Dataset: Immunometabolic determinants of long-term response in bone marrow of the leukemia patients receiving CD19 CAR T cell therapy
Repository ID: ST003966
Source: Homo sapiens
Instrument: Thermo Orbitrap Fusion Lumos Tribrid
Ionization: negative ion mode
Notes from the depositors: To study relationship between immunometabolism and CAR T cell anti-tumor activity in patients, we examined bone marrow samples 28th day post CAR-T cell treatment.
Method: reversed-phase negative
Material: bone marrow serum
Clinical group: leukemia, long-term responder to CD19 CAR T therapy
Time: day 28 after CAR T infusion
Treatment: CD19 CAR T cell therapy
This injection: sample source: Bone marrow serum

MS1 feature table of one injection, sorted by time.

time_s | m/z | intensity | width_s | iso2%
788 | 229.9160 | 2.8e5 | 13 | -
788 | 774.2136 | 2.8e5 | 7 | -
788 | 839.6004 | 2.3e5 | 18 | -
788 | 390.8733 | 4.3e5 | 12 | -
788 | 384.8057 | 2.6e5 | 9 | -
788 | 242.9435 | 2.3e5 | 21 | -
788 | 813.5852 | 1.8e5 | 14 | -
788 | 334.9960 | 1.8e5 | 22 | -
788 | 336.8036 | 1.7e5 | 8 | -
788 | 344.8361 | 1.6e5 | 8 | -
788 | 178.9490 | 1.5e5 | 13 | -
789 | 776.5454 | 6.1e5 | 14 | -
789 | 832.5985 | 4.4e5 | 13 | -
789 | 343.9949 | 4.1e5 | 8 | -
789 | 183.8979 | 3.2e5 | 16 | -
789 | 381.8109 | 2.8e5 | 9 | -
789 | 616.3628 | 2.4e5 | 9 | -
789 | 860.1714 | 2.4e5 | 7 | -
789 | 415.0213 | 1.8e5 | 14 | -
789 | 188.9980 | 1.8e5 | 16 | -
789 | 273.0167 | 1.8e5 | 19 | -
789 | 283.0010 | 1.8e5 | 15 | -
789 | 615.0095 | 1.7e5 | 8 | -
789 | 439.0026 | 1.6e5 | 11 | -
790 | 643.2552 | 9.9e5 | 9 | -
790 | 827.5644 | 8.7e5 | 14 | -
790 | 855.5951 | 7.4e5 | 14 | -
790 | 362.8754 | 6.6e5 | 21 | -
790 | 838.5966 | 3.9e5 | 13 | -
790 | 772.2144 | 2.9e5 | 9 | -
790 | 1297.8930 | 2.1e5 | 8 | 67
790 | 859.1728 | 2.1e5 | 8 | -
790 | 353.8638 | 1.9e5 | 11 | -
790 | 411.0088 | 1.9e5 | 12 | -
790 | 418.9963 | 1.6e5 | 16 | -
790 | 317.0053 | 1.6e5 | 21 | -
790 | 670.2896 | 6.0e5 | 10 | -
790 | 255.2330 | 5.7e5 | 11 | -
790 | 352.8654 | 5.6e5 | 12 | -
790 | 711.2429 | 5.3e5 | 9 | -
790 | 743.5433 | 4.7e5 | 14 | 29
790 | 710.2443 | 3.9e5 | 9 | -
790 | 642.2568 | 3.7e5 | 9 | -
790 | 583.2337 | 3.4e5 | 10 | -
790 | 768.5551 | 3.4e5 | 13 | -
790 | 383.8075 | 2.5e5 | 10 | -
790 | 388.8419 | 2.5e5 | 18 | -
790 | 738.2761 | 1.6e5 | 8 | -
790 | 257.0051 | 1.6e5 | 19 | -
790 | 403.0213 | 1.5e5 | 12 | -
791 | 812.5811 | 3.1e5 | 13 | -
791 | 323.8730 | 3.1e5 | 13 | -
791 | 810.5661 | 2.4e5 | 12 | -
791 | 880.6052 | 2.0e5 | 15 | -
791 | 371.0147 | 1.7e5 | 18 | -
791 | 565.0122 | 1.5e5 | 8 | -
791 | 852.5760 | 1.0e6 | 13 | -
791 | 530.3024 | 8.7e5 | 12 | 40
791 | 612.2618 | 4.4e5 | 11 | -
791 | 324.8707 | 3.5e5 | 11 | -
791 | 564.3309 | 3.5e5 | 12 | -
791 | 878.5919 | 3.4e5 | 12 | -
791 | 857.6094 | 2.3e5 | 11 | -
792 | 742.5400 | 1.1e6 | 14 | -
792 | 173.0456 | 4.5e5 | 18 | -
792 | 727.2650 | 3.3e5 | 9 | -
792 | 770.5698 | 2.3e5 | 14 | -
792 | 328.9039 | 1.9e5 | 12 | -
792 | 361.8898 | 1.7e5 | 7 | -
792 | 682.2615 | 1.6e5 | 8 | -
793 | 481.2580 | 2.3e5 | 9 | -
793 | 389.8395 | 1.7e5 | 23 | -
793 | 747.5664 | 7.9e5 | 15 | -
793 | 508.3409 | 5.8e5 | 13 | -
793 | 238.0775 | 5.1e5 | 50 | -
793 | 224.0619 | 2.4e5 | 49 | -
793 | 464.3150 | 2.3e5 | 9 | -
793 | 773.5823 | 1.9e5 | 11 | -
794 | 187.9419 | 1.0e6 | 20 | -
794 | 351.8675 | 4.4e5 | 12 | -
794 | 189.9316 | 4.3e5 | 29 | -
794 | 232.9320 | 3.9e5 | 21 | -
794 | 870.5480 | 3.8e5 | 12 | -
794 | 681.2594 | 3.6e5 | 8 | -
794 | 145.9417 | 3.0e5 | 26 | -
794 | 245.1030 | 2.9e5 | 15 | -
794 | 215.0924 | 2.5e5 | 20 | -
794 | 229.9373 | 1.9e5 | 14 | -
794 | 676.3061 | 1.8e5 | 8 | -
794 | 285.9893 | 1.8e5 | 10 | -
794 | 775.5972 | 1.6e5 | 11 | -
794 | 157.9313 | 2.1e5 | 21 | -
796 | 329.9018 | 2.2e5 | 15 | -
796 | 282.9343 | 1.6e5 | 8 | -
796 | 129.9363 | 8.0e5 | 13 | -
796 | 377.2003 | 7.1e5 | 13 | -
796 | 173.9262 | 6.0e5 | 14 | -
796 | 178.9574 | 4.8e5 | 8 | -
796 | 299.9193 | 3.9e5 | 17 | -
796 | 254.9390 | 3.0e5 | 6 | -
796 | 158.9512 | 2.7e5 | 12 | -
796 | 143.0714 | 2.1e5 | 25 | -
797 | 792.5322 | 2.2e5 | 14 | -
797 | 178.2943 | 2.1e5 | 13 | -
797 | 177.9031 | 1.6e5 | 10 | -
797 | 204.9566 | 1.1e6 | 11 | -
797 | 280.9381 | 4.0e5 | 9 | -
797 | 232.9518 | 2.7e5 | 11 | -
797 | 306.9378 | 1.7e5 | 9 | -
798 | 184.9504 | 4.7e5 | 12 | -
798 | 231.0875 | 2.7e5 | 24 | -
799 | 203.9367 | 4.0e5 | 16 | -
799 | 657.3323 | 1.9e5 | 12 | -
800 | 685.2546 | 3.7e5 | 15 | -
800 | 640.2563 | 3.1e5 | 14 | -
800 | 686.2604 | 3.4e5 | 13 | -
801 | 619.2896 | 1.0e6 | 16 | -
801 | 178.2975 | 2.0e5 | 11 | -
802 | 256.9551 | 7.4e5 | 20 | -
802 | 339.8571 | 7.3e5 | 16 | -
802 | 634.3346 | 3.0e5 | 11 | -
802 | 335.8911 | 2.5e5 | 17 | -
802 | 289.8856 | 1.8e5 | 18 | -
802 | 328.1622 | 1.8e5 | 14 | -
803 | 187.9288 | 2.3e5 | 18 | -
804 | 712.2757 | 2.4e5 | 10 | -
804 | 143.9390 | 1.7e5 | 16 | -
804 | 128.9750 | 6.8e5 | 19 | -
804 | 349.8670 | 3.7e5 | 13 | -
804 | 310.8550 | 3.4e5 | 17 | -
804 | 136.9836 | 2.6e5 | 19 | -
804 | 183.9132 | 2.0e5 | 19 | -
804 | 379.1904 | 1.8e5 | 21 | -
804 | 311.8521 | 1.7e5 | 17 | -
804 | 110.9844 | 1.5e5 | 19 | -
805 | 126.8810 | 7.5e5 | 14 | -
805 | 136.8629 | 7.4e5 | 14 | -
805 | 160.8421 | 5.6e5 | 14 | -
805 | 162.8391 | 5.4e5 | 15 | -
805 | 172.8679 | 5.2e5 | 14 | -
805 | 128.8781 | 4.4e5 | 14 | -
805 | 321.8722 | 2.8e5 | 16 | -
805 | 711.2698 | 2.8e5 | 11 | -
805 | 329.8284 | 2.8e5 | 12 | -
805 | 138.9069 | 2.6e5 | 16 | -
805 | 386.8410 | 2.4e5 | 14 | -
805 | 240.9109 | 2.4e5 | 19 | -
805 | 666.2720 | 2.2e5 | 10 | -
805 | 456.7862 | 2.1e5 | 14 | -
805 | 453.2321 | 2.0e5 | 10 | -
805 | 297.9011 | 1.7e5 | 21 | -
805 | 524.7734 | 1.7e5 | 14 | -
805 | 486.7881 | 1.6e5 | 18 | -
806 | 136.9098 | 8.1e5 | 16 | -
806 | 320.8866 | 7.4e5 | 18 | -
806 | 170.8709 | 6.9e5 | 15 | -
806 | 152.9786 | 3.9e5 | 23 | -
806 | 144.9432 | 3.0e5 | 19 | -
806 | 335.8620 | 3.0e5 | 14 | -
806 | 388.8740 | 1.6e5 | 16 | -
807 | 455.7873 | 2.6e5 | 16 | -
807 | 231.8712 | 2.3e5 | 20 | -
807 | 466.8172 | 2.1e5 | 14 | -
807 | 304.9092 | 1.9e5 | 10 | -
807 | 405.1898 | 1.7e5 | 16 | -
807 | 408.8234 | 1.6e5 | 13 | -
808 | 326.8302 | 6.1e5 | 12 | 39
808 | 258.9158 | 4.4e5 | 17 | -
808 | 182.8967 | 3.9e5 | 15 | -
808 | 340.8357 | 3.7e5 | 14 | -
808 | 207.9186 | 3.4e5 | 14 | -
808 | 365.8843 | 3.2e5 | 23 | -
808 | 334.8635 | 3.1e5 | 13 | -
808 | 482.7895 | 2.8e5 | 12 | -
808 | 257.9135 | 2.1e5 | 17 | -
808 | 472.8339 | 2.0e5 | 12 | -
808 | 326.9035 | 1.9e5 | 17 | -
808 | 191.9364 | 1.7e5 | 17 | -
808 | 599.7174 | 1.6e5 | 13 | -
808 | 385.8334 | 2.7e5 | 16 | -
808 | 484.7897 | 2.5e5 | 12 | -
809 | 521.7740 | 4.9e5 | 13 | 52
809 | 305.8608 | 3.9e5 | 16 | -
809 | 309.8568 | 3.6e5 | 20 | -
809 | 404.8466 | 2.2e5 | 14 | -
809 | 437.8146 | 2.1e5 | 14 | -
809 | 566.7716 | 1.9e5 | 14 | -
809 | 180.8997 | 1.1e6 | 17 | -
809 | 453.7869 | 5.5e5 | 14 | -
809 | 188.9331 | 3.7e5 | 19 | -
809 | 197.8898 | 3.6e5 | 13 | -
809 | 443.8315 | 1.8e5 | 16 | -
809 | 153.9000 | 1.6e5 | 12 | -
810 | 236.9291 | 5.8e5 | 20 | -
810 | 434.1432 | 2.6e5 | 15 | -
810 | 178.9778 | 7.7e5 | 20 | -
810 | 498.7843 | 7.1e5 | 14 | -
810 | 123.9464 | 6.3e5 | 19 | -
810 | 285.9085 | 5.2e5 | 22 | -
810 | 375.8434 | 4.9e5 | 16 | -
811 | 229.8743 | 6.5e5 | 19 | -
811 | 297.8274 | 3.9e5 | 17 | -
811 | 348.8594 | 2.1e5 | 21 | -
812 | 209.9268 | 6.7e5 | 21 | -
812 | 356.8306 | 2.6e5 | 17 | -
812 | 263.8660 | 1.7e5 | 16 | -
812 | 191.9319 | 1.5e5 | 19 | -
812 | 469.7815 | 2.8e5 | 14 | -
812 | 105.9359 | 2.7e5 | 19 | -
812 | 274.8587 | 2.4e5 | 27 | -
812 | 500.7848 | 2.0e5 | 15 | -
812 | 181.8976 | 1.6e5 | 20 | -
813 | 187.8611 | 3.0e5 | 12 | -
813 | 275.8795 | 2.4e5 | 19 | -
813 | 496.7891 | 1.7e5 | 14 | -
813 | 424.1146 | 5.4e5 | 7 | 28
813 | 420.8415 | 3.8e5 | 17 | -
813 | 118.9268 | 3.5e5 | 6 | -
813 | 221.8425 | 3.0e5 | 18 | -
813 | 237.9304 | 2.3e5 | 20 | -
813 | 342.8249 | 2.1e5 | 16 | -
813 | 189.8581 | 1.9e5 | 12 | -
813 | 170.8333 | 1.7e5 | 21 | -
813 | 223.9018 | 1.7e5 | 17 | -
814 | 233.9308 | 7.8e5 | 26 | -
814 | 219.8455 | 3.8e5 | 19 | -
814 | 137.8990 | 2.6e5 | 15 | -
814 | 199.8984 | 2.5e5 | 17 | -
814 | 350.8583 | 2.1e5 | 18 | -
814 | 303.9136 | 1.7e5 | 17 | -
814 | 227.8945 | 9.3e5 | 13 | -
814 | 135.9020 | 7.9e5 | 16 | -
814 | 197.9025 | 2.7e5 | 13 | -
814 | 122.8942 | 2.4e5 | 12 | -
814 | 265.8509 | 1.6e5 | 16 | -
815 | 217.8655 | 1.2e6 | 11 | -
815 | 213.8731 | 1.5e5 | 8 | -
816 | 242.8874 | 2.7e5 | 8 | -
816 | 466.7947 | 2.1e5 | 21 | -
816 | 494.7898 | 2.1e5 | 19 | -
816 | 252.9163 | 3.9e5 | 11 | -
816 | 219.8625 | 2.2e5 | 9 | -
817 | 414.0858 | 4.6e5 | 10 | 61
817 | 174.9263 | 1.8e5 | 12 | -
818 | 213.9186 | 2.6e5 | 9 | -
818 | 475.7689 | 1.9e5 | 14 | -
818 | 101.9411 | 8.0e5 | 23 | -
818 | 130.9365 | 2.5e5 | 11 | -
818 | 420.7895 | 1.8e5 | 22 | -
818 | 358.8412 | 1.6e5 | 14 | -
819 | 241.9136 | 2.2e5 | 7 | -
820 | 290.8538 | 7.5e5 | 20 | -
820 | 407.7816 | 5.5e5 | 23 | -
820 | 121.9046 | 4.8e5 | 14 | -
820 | 116.9304 | 4.8e5 | 5 | -
820 | 165.8945 | 4.0e5 | 13 | -
820 | 231.8849 | 2.9e5 | 9 | -
820 | 118.9243 | 1.9e5 | 23 | -
820 | 120.9076 | 1.9e5 | 14 | -
820 | 116.9215 | 1.8e5 | 7 | -
820 | 283.8559 | 1.6e5 | 9 | -
820 | 116.9320 | 3.9e5 | 9 | -
820 | 246.8639 | 2.7e5 | 21 | -
821 | 294.8308 | 3.2e5 | 23 | -
823 | 212.9108 | 5.7e5 | 9 | -
823 | 174.8640 | 1.8e5 | 21 | -
823 | 117.9190 | 1.5e5 | 20 | -
824 | 144.9918 | 6.1e5 | 48 | -
824 | 162.9825 | 2.4e5 | 54 | -
824 | 116.9234 | 4.1e5 | 9 | -
824 | 116.9225 | 2.3e5 | 11 | -
826 | 116.9245 | 5.9e5 | 14 | -
827 | 236.8352 | 1.9e5 | 5 | -
828 | 241.7936 | 1.1e6 | 3 | -
828 | 125.8732 | 1.1e6 | 3 | -
828 | 153.8687 | 9.9e5 | 4 | -
828 | 157.8631 | 9.6e5 | 3 | -
828 | 193.8157 | 9.1e5 | 2 | -
828 | 404.0569 | 8.2e5 | 3 | 80
828 | 251.8223 | 7.9e5 | 4 | -
828 | 257.8192 | 7.9e5 | 3 | -
828 | 255.8223 | 7.7e5 | 3 | -
828 | 243.7905 | 7.7e5 | 3 | -
828 | 127.8702 | 6.5e5 | 3 | -
828 | 155.8658 | 6.3e5 | 4 | -
828 | 277.7702 | 5.8e5 | 3 | -
828 | 159.8602 | 5.4e5 | 3 | -
828 | 306.7501 | 4.7e5 | 4 | 38
828 | 323.7528 | 4.7e5 | 6 | 38
828 | 161.8500 | 4.7e5 | 3 | -
828 | 163.8470 | 4.4e5 | 3 | -
828 | 179.8412 | 4.0e5 | 3 | -
828 | 219.8455 | 4.0e5 | 3 | -
828 | 174.8872 | 3.7e5 | 3 | -
828 | 164.8362 | 3.6e5 | 2 | -
828 | 188.9077 | 3.1e5 | 3 | -
828 | 177.8449 | 3.1e5 | 3 | -
828 | 196.8115 | 3.0e5 | 2 | -
828 | 203.8444 | 2.8e5 | 3 | -
828 | 181.8379 | 2.8e5 | 3 | -
828 | 280.8248 | 2.7e5 | 6 | -
828 | 259.8162 | 2.7e5 | 3 | -
828 | 221.8425 | 2.6e5 | 3 | -
828 | 273.8272 | 2.5e5 | 3 | -
828 | 253.8194 | 2.5e5 | 5 | -
828 | 214.8326 | 2.4e5 | 4 | -
828 | 275.8241 | 2.4e5 | 4 | -
828 | 368.7499 | 2.2e5 | 5 | -
828 | 408.0510 | 2.1e5 | 3 | -
828 | 281.7641 | 2.0e5 | 3 | -
828 | 261.7753 | 1.8e5 | 4 | -
828 | 165.8440 | 1.7e5 | 2 | -
828 | 211.8309 | 1.7e5 | 2 | -
828 | 314.7582 | 1.6e5 | 4 | -
828 | 164.9274 | 1.6e5 | 3 | -
828 | 397.7527 | 1.6e5 | 6 | -
828 | 279.7672 | 6.3e5 | 3 | -
828 | 406.6756 | 2.8e5 | 6 | 43
828 | 339.7241 | 2.2e5 | 5 | -
828 | 225.7986 | 1.9e5 | 5 | -
828 | 301.8050 | 1.8e5 | 7 | -
828 | 224.8270 | 1.7e5 | 5 | -
828 | 345.7133 | 1.6e5 | 6 | -
829 | 222.8300 | 1.9e5 | 4 | -
829 | 257.8566 | 5.3e5 | 17 | -
829 | 441.6448 | 1.8e5 | 5 | -
829 | 254.8519 | 1.6e5 | 6 | -
830 | 136.8917 | 1.1e6 | 16 | -
830 | 423.6784 | 3.9e5 | 6 | 50
830 | 416.7046 | 9.9e5 | 4 | 17
830 | 218.8525 | 9.5e5 | 5 | -
830 | 338.7611 | 9.0e5 | 5 | 11
830 | 487.6268 | 7.2e5 | 4 | 17
830 | 299.7765 | 6.7e5 | 4 | 13
830 | 361.7765 | 6.4e5 | 5 | -
830 | 314.7845 | 5.7e5 | 4 | -
830 | 101.9338 | 5.2e5 | 14 | -
830 | 438.6868 | 4.6e5 | 4 | 21
830 | 173.8713 | 4.5e5 | 16 | -
830 | 234.8200 | 4.4e5 | 4 | -
830 | 135.8948 | 4.4e5 | 16 | -
830 | 145.9237 | 4.3e5 | 20 | -
830 | 257.8466 | 4.2e5 | 6 | -
830 | 324.7867 | 3.9e5 | 6 | 19
830 | 161.9137 | 3.6e5 | 5 | -
830 | 333.7814 | 3.3e5 | 8 | -
830 | 133.9236 | 3.3e5 | 20 | -
830 | 385.7065 | 3.2e5 | 4 | -
830 | 113.9264 | 2.8e5 | 19 | -
830 | 285.7810 | 2.8e5 | 6 | -
830 | 200.8512 | 2.7e5 | 14 | -
830 | 396.7170 | 2.6e5 | 4 | 51
830 | 312.8357 | 2.6e5 | 7 | -
830 | 384.7662 | 2.4e5 | 6 | -
830 | 485.6320 | 2.3e5 | 4 | -
830 | 355.7634 | 2.3e5 | 6 | -
830 | 455.6892 | 2.3e5 | 4 | -
830 | 184.9160 | 2.3e5 | 17 | -
830 | 357.7820 | 2.2e5 | 6 | -
830 | 296.7920 | 2.2e5 | 5 | -
830 | 414.7098 | 2.2e5 | 4 | -
830 | 318.8170 | 2.1e5 | 6 | -
830 | 283.7814 | 2.1e5 | 7 | -
830 | 383.7072 | 2.1e5 | 5 | -
830 | 399.7017 | 1.9e5 | 3 | -
830 | 235.8518 | 1.9e5 | 16 | -
830 | 394.7562 | 1.8e5 | 5 | -
830 | 516.6298 | 1.8e5 | 4 | -
830 | 142.9290 | 1.8e5 | 9 | -
830 | 336.7667 | 1.7e5 | 5 | -
830 | 236.8172 | 1.6e5 | 5 | -
830 | 533.6320 | 1.6e5 | 5 | 57
830 | 390.7475 | 1.6e5 | 5 | -
830 | 496.6428 | 1.6e5 | 4 | -
831 | 259.8559 | 5.0e5 | 16 | -
831 | 201.8590 | 3.4e5 | 5 | -
831 | 450.7093 | 3.1e5 | 5 | -
831 | 433.7065 | 3.0e5 | 16 | -
831 | 222.8662 | 1.9e5 | 10 | -
831 | 504.6290 | 1.8e5 | 4 | -
831 | 128.9285 | 1.6e5 | 7 | -
831 | 370.7914 | 1.6e5 | 26 | -
831 | 298.7878 | 1.6e5 | 6 | -
831 | 472.6913 | 1.6e5 | 6 | -
832 | 246.8865 | 4.0e5 | 21 | -
832 | 198.8623 | 2.4e5 | 12 | -
832 | 225.8614 | 2.1e5 | 16 | -
832 | 212.9108 | 4.7e5 | 10 | -
832 | 311.8336 | 3.8e5 | 26 | -
832 | 341.7889 | 1.7e5 | 22 | -
832 | 233.8562 | 1.6e5 | 20 | -
833 | 378.7785 | 5.9e5 | 23 | -
833 | 329.8386 | 4.7e5 | 24 | -
833 | 446.7663 | 2.2e5 | 12 | -
835 | 156.9965 | 4.0e5 | 6 | -
835 | 336.8588 | 1.8e5 | 24 | -
835 | 469.7815 | 1.6e5 | 21 | -
836 | 350.8584 | 2.2e5 | 25 | -
836 | 252.9163 | 1.7e5 | 21 | -
836 | 213.9186 | 2.0e5 | 9 | -
